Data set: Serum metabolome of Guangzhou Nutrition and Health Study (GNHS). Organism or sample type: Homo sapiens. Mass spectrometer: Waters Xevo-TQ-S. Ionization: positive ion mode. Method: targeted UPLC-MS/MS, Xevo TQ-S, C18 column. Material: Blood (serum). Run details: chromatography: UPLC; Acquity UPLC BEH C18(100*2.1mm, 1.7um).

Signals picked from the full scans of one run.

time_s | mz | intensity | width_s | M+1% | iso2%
303 | 265.000 | 1.5e4 | 2 | - | -
303 | 381.200 | 6.8e5 | 3 | - | -
305 | 228.000 | 1.2e4 | 6 | - | -
306 | 384.200 | 7.0e3 | 2 | - | -
307 | 546.200 | 2.4e5 | 3 | - | -
307 | 402.000 | 4.8e3 | 2 | - | -
307 | 265.000 | 8.2e2 | 2 | - | -
311 | 259.000 | 6.2e3 | 2 | - | -
312 | 265.000 | 1.2e4 | 3 | - | -
312 | 381.200 | 1.1e6 | 3 | - | -
312 | 222.000 | 4.6e4 | 3 | - | -
314 | 228.000 | 9.3e3 | 2 | - | -
317 | 560.200 | 3.7e4 | 2 | - | -
317 | 228.000 | 1.5e4 | 2 | - | -
318 | 384.200 | 1.1e7 | 3 | - | -
318 | 381.200 | 7.1e4 | 3 | - | -
318 | 546.200 | 2.6e4 | 3 | - | -
318 | 287.800 | 5.8e3 | 3 | - | -
319 | 254.000 | 4.9e5 | 3 | - | -
319 | 131.900 | 9.4e3 | 2 | - | -
322 | 287.800 | 3.5e3 | 3 | - | -
323 | 131.900 | 8.4e3 | 2 | - | -
323 | 265.000 | 4.8e3 | 1 | - | -
324 | 259.000 | 1.1e4 | 2 | - | -
325 | 343.100 | 6.9e3 | 3 | - | -
326 | 265.000 | 2.9e3 | 2 | - | -
326 | 222.000 | 2.4e4 | 3 | - | -
327 | 546.200 | 9.9e3 | 3 | - | -
331 | 560.200 | 1.6e5 | 2 | - | -
332 | 228.000 | 1.1e4 | 1 | - | -
333 | 381.200 | 5.0e3 | 2 | - | -
335 | 384.200 | 2.6e4 | 4 | - | -
336 | 260.000 | 2.6e5 | 4 | - | -
337 | 446.200 | 5.6e4 | 2 | - | -
338 | 259.000 | 2.4e5 | 5 | - | -
339 | 315.100 | 1.8e6 | 3 | - | -
340 | 405.100 | 5.1e5 | 3 | - | -
340 | 222.000 | 2.8e4 | 3 | - | -
341 | 228.000 | 9.0e3 | 2 | - | -
341 | 131.900 | 1.5e4 | 1 | - | -
343 | 384.200 | 1.7e4 | 2 | - | -
343 | 265.000 | 2.1e4 | 3 | - | -
345 | 254.000 | 4.9e4 | 5 | - | -
347 | 228.000 | 8.1e3 | 2 | - | -
348 | 287.800 | 4.9e4 | 1 | - | -
351 | 131.900 | 1.1e4 | 3 | - | -
357 | 384.200 | 7.8e3 | 3 | - | -
358 | 402.000 | 7.2e3 | 2 | - | -
